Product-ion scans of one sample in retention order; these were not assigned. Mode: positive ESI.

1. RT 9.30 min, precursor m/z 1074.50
mass 1057.416; y 554
mass 1056.565; y 352
mass 1056.395; y 712
mass 1055.556; y 507
mass 1055.414; y 370
mass 1046.429; y 388
mass 1045.418; y 861
mass 1028.403; y 284
mass 927.347; y 635
mass 926.346; y 1000
mass 909.335; y 422
mass 869.327; y 435
mass 740.278; y 598
mass 611.245; y 287

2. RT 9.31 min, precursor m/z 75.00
mass 72.084; y 43
mass 70.064; y 57
mass 69.044; y 120
mass 68.049; y 42
mass 65.040; y 41
mass 61.039; y 219
mass 60.080; y 26
mass 60.062; y 52
mass 60.043; y 26
mass 59.050; y 1000
mass 56.046; y 58
mass 55.053; y 57
mass 53.039; y 31
mass 53.002; y 99

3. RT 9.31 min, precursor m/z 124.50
mass 121.033; y 76
mass 120.083; y 69
mass 119.089; y 81
mass 118.087; y 1000
mass 117.064; y 56
mass 114.096; y 64
mass 77.039; y 57
mass 73.066; y 102
mass 72.081; y 98
mass 70.065; y 98
mass 65.039; y 82
mass 59.072; y 166
mass 59.050; y 134
mass 58.066; y 547

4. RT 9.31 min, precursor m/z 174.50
mass 163.040; y 455
mass 162.114; y 908
mass 159.076; y 361
mass 158.100; y 360
mass 156.080; y 484
mass 149.024; y 1000
mass 135.045; y 703
mass 133.066; y 366
mass 130.089; y 335
mass 107.049; y 377
mass 105.069; y 522
mass 93.071; y 501
mass 91.054; y 408
mass 84.081; y 313

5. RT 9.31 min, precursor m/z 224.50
mass 217.107; y 259
mass 207.160; y 438
mass 205.159; y 230
mass 173.084; y 143
mass 170.061; y 131
mass 159.065; y 73
mass 155.071; y 131
mass 149.021; y 252
mass 131.107; y 307
mass 130.067; y 73
mass 115.055; y 79
mass 74.068; y 91
mass 73.064; y 1000
mass 59.049; y 151

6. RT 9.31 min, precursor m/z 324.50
mass 317.106; y 313
mass 316.108; y 1000
mass 315.130; y 177
mass 314.129; y 334
mass 303.076; y 97
mass 302.106; y 190
mass 301.121; y 329
mass 283.109; y 208
mass 256.100; y 217
mass 255.111; y 220
mass 241.094; y 195
mass 230.049; y 110
mass 217.039; y 185
mass 180.100; y 247

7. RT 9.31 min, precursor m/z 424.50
mass 415.262; y 353
mass 413.271; y 357
mass 409.183; y 299
mass 407.069; y 317
mass 406.062; y 777
mass 405.228; y 312
mass 384.081; y 738
mass 318.071; y 303
mass 305.190; y 479
mass 299.141; y 381
mass 180.104; y 898
mass 177.113; y 564
mass 133.087; y 1000
mass 89.060; y 729

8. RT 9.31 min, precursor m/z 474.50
mass 466.029; y 336
mass 446.129; y 363
mass 445.119; y 763
mass 430.093; y 361
mass 429.090; y 696
mass 422.036; y 635
mass 369.128; y 295
mass 342.022; y 298
mass 341.020; y 1000
mass 299.101; y 288
mass 221.086; y 305
mass 147.066; y 403
mass 133.085; y 479
mass 89.060; y 283

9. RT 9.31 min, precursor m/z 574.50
mass 571.294; y 185
mass 570.309; y 211
mass 569.300; y 1000
mass 567.337; y 221
mass 567.271; y 260
mass 564.357; y 187
mass 562.347; y 343
mass 555.059; y 303
mass 553.323; y 374
mass 553.220; y 211
mass 552.163; y 282
mass 396.045; y 288
mass 133.086; y 391
mass 89.060; y 181

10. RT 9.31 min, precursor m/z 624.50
mass 620.758; y 244
mass 620.255; y 405
mass 619.755; y 465
mass 611.245; y 224
mass 606.369; y 90
mass 537.210; y 90
mass 497.200; y 183
mass 382.174; y 125
mass 313.154; y 143
mass 177.105; y 98
mass 167.089; y 147
mass 166.086; y 1000
mass 133.084; y 89
mass 120.080; y 464

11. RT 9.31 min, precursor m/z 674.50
mass 668.697; y 243
mass 663.766; y 224
mass 660.706; y 195
mass 658.711; y 191
mass 658.208; y 349
mass 657.710; y 529
mass 657.267; y 287
mass 655.259; y 383
mass 654.759; y 415
mass 654.265; y 235
mass 611.239; y 325
mass 324.155; y 402
mass 177.086; y 1000
mass 120.080; y 422

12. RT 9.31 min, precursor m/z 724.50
mass 718.764; y 228
mass 718.260; y 404
mass 717.759; y 184
mass 710.774; y 192
mass 710.271; y 292
mass 700.787; y 194
mass 700.286; y 357
mass 699.785; y 755
mass 699.284; y 1000
mass 698.789; y 440
mass 654.763; y 200
mass 324.157; y 309
mass 177.088; y 611
mass 120.081; y 219

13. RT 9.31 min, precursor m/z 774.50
mass 770.230; y 378
mass 769.987; y 361
mass 768.302; y 376
mass 767.470; y 376
mass 764.352; y 631
mass 762.393; y 383
mass 761.383; y 1000
mass 759.727; y 374
mass 759.222; y 872
mass 758.223; y 652
mass 757.370; y 781
mass 756.216; y 606
mass 755.722; y 434
mass 753.300; y 440

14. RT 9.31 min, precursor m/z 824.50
mass 824.489; y 293
mass 822.277; y 121
mass 820.282; y 118
mass 811.496; y 193
mass 810.297; y 108
mass 808.455; y 133
mass 807.412; y 162
mass 807.246; y 129
mass 806.417; y 410
mass 806.152; y 131
mass 805.417; y 1000
mass 804.327; y 103
mass 802.387; y 145
mass 801.383; y 258

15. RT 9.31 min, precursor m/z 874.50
mass 872.546; y 745
mass 872.329; y 1000
mass 870.318; y 267
mass 869.519; y 258
mass 869.325; y 314
mass 868.506; y 472
mass 857.337; y 417
mass 856.344; y 439
mass 853.539; y 183
mass 853.278; y 211
mass 852.454; y 196
mass 852.304; y 188
mass 851.461; y 466
mass 850.462; y 292

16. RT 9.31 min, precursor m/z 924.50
mass 917.494; y 359
mass 915.567; y 197
mass 915.328; y 201
mass 914.559; y 280
mass 913.544; y 517
mass 913.310; y 218
mass 912.541; y 1000
mass 910.336; y 222
mass 909.561; y 249
mass 909.330; y 506
mass 909.066; y 266
mass 908.809; y 305
mass 906.237; y 260
mass 897.533; y 194

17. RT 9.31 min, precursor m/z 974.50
mass 970.873; y 144
mass 967.339; y 127
mass 965.347; y 141
mass 964.599; y 144
mass 964.328; y 230
mass 963.346; y 134
mass 962.527; y 237
mass 961.540; y 281
mass 961.330; y 134
mass 958.575; y 260
mass 957.564; y 618
mass 956.570; y 1000
mass 952.272; y 126
mass 950.576; y 167

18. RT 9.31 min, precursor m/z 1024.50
mass 1022.535; y 530
mass 1022.461; y 743
mass 1021.504; y 724
mass 1019.413; y 565
mass 1018.377; y 598
mass 1015.160; y 564
mass 1012.276; y 635
mass 1010.849; y 563
mass 1009.434; y 597
mass 1007.961; y 685
mass 1005.961; y 668
mass 1002.589; y 1000
mass 1002.288; y 629
mass 1001.599; y 612

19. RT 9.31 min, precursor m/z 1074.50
mass 1059.371; y 255
mass 1057.567; y 291
mass 1057.405; y 485
mass 1056.581; y 296
mass 1056.398; y 618
mass 1055.550; y 867
mass 1055.409; y 291
mass 1046.429; y 386
mass 1045.423; y 612
mass 928.360; y 273
mass 927.350; y 1000
mass 926.353; y 942
mass 869.314; y 433
mass 740.278; y 632

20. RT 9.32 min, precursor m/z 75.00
mass 73.066; y 28
mass 72.939; y 27
mass 72.083; y 18
mass 70.068; y 63
mass 69.045; y 143
mass 65.041; y 26
mass 61.040; y 151
mass 60.084; y 33
mass 60.050; y 101
mass 59.050; y 1000
mass 58.067; y 50
mass 58.027; y 34
mass 56.049; y 28
mass 53.004; y 118

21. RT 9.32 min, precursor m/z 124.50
mass 121.097; y 58
mass 121.026; y 58
mass 119.087; y 105
mass 118.086; y 1000
mass 93.053; y 63
mass 79.053; y 68
mass 77.038; y 70
mass 73.062; y 124
mass 72.079; y 62
mass 70.065; y 149
mass 65.038; y 95
mass 59.072; y 165
mass 59.048; y 199
mass 58.065; y 612

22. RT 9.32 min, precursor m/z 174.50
mass 170.095; y 264
mass 162.112; y 987
mass 149.023; y 645
mass 135.045; y 1000
mass 118.074; y 310
mass 115.055; y 268
mass 107.049; y 315
mass 93.063; y 379
mass 91.055; y 328
mass 84.960; y 253
mass 84.082; y 319
mass 81.071; y 247
mass 77.039; y 346
mass 59.052; y 257

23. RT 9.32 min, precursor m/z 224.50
mass 217.105; y 251
mass 207.158; y 424
mass 205.159; y 161
mass 173.080; y 169
mass 170.058; y 95
mass 165.053; y 103
mass 159.064; y 98
mass 155.066; y 96
mass 149.021; y 236
mass 148.074; y 71
mass 131.105; y 383
mass 91.053; y 71
mass 73.064; y 1000
mass 59.049; y 124

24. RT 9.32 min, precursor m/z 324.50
mass 317.114; y 318
mass 316.112; y 1000
mass 315.135; y 160
mass 314.128; y 269
mass 303.089; y 105
mass 302.102; y 180
mass 301.125; y 306
mass 284.103; y 121
mass 283.109; y 192
mass 256.097; y 196
mass 255.115; y 190
mass 241.097; y 189
mass 217.041; y 119
mass 180.101; y 147

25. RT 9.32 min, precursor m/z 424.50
mass 419.196; y 429
mass 415.267; y 412
mass 415.105; y 389
mass 406.059; y 664
mass 403.197; y 312
mass 384.080; y 822
mass 327.172; y 432
mass 305.185; y 436
mass 299.140; y 787
mass 202.086; y 365
mass 180.100; y 981
mass 177.115; y 549
mass 133.086; y 1000
mass 89.060; y 734

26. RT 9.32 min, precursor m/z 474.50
mass 466.022; y 865
mass 462.158; y 588
mass 461.175; y 440
mass 460.156; y 464
mass 457.274; y 389
mass 445.121; y 1000
mass 429.085; y 590
mass 422.034; y 906
mass 343.138; y 528
mass 342.017; y 401
mass 341.018; y 889
mass 299.101; y 372
mass 133.084; y 538
mass 89.058; y 420

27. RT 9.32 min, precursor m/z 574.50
mass 571.296; y 195
mass 570.299; y 332
mass 569.293; y 1000
mass 567.323; y 376
mass 562.339; y 323
mass 555.056; y 226
mass 554.323; y 195
mass 553.311; y 371
mass 552.167; y 303
mass 545.316; y 218
mass 396.043; y 279
mass 376.125; y 200
mass 133.084; y 334
mass 89.059; y 208

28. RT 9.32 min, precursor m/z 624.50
mass 621.260; y 135
mass 620.758; y 379
mass 620.254; y 740
mass 619.754; y 578
mass 612.243; y 142
mass 611.246; y 243
mass 537.214; y 115
mass 499.220; y 102
mass 497.199; y 180
mass 382.173; y 136
mass 313.156; y 178
mass 167.089; y 135
mass 166.086; y 1000
mass 120.080; y 552

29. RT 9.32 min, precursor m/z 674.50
mass 668.697; y 313
mass 664.268; y 293
mass 663.762; y 313
mass 658.707; y 324
mass 658.206; y 484
mass 657.705; y 684
mass 655.255; y 494
mass 654.760; y 586
mass 654.264; y 342
mass 642.369; y 255
mass 611.242; y 269
mass 324.154; y 540
mass 177.087; y 1000
mass 120.079; y 495

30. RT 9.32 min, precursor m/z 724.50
mass 721.266; y 173
mass 718.762; y 233
mass 718.263; y 381
mass 710.776; y 168
mass 710.272; y 305
mass 700.781; y 235
mass 700.288; y 359
mass 699.783; y 917
mass 699.284; y 1000
mass 698.788; y 356
mass 654.761; y 204
mass 324.156; y 305
mass 177.088; y 670
mass 120.081; y 252

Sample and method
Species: Homo sapiens
Instrument: TripleTOF 5600+
Run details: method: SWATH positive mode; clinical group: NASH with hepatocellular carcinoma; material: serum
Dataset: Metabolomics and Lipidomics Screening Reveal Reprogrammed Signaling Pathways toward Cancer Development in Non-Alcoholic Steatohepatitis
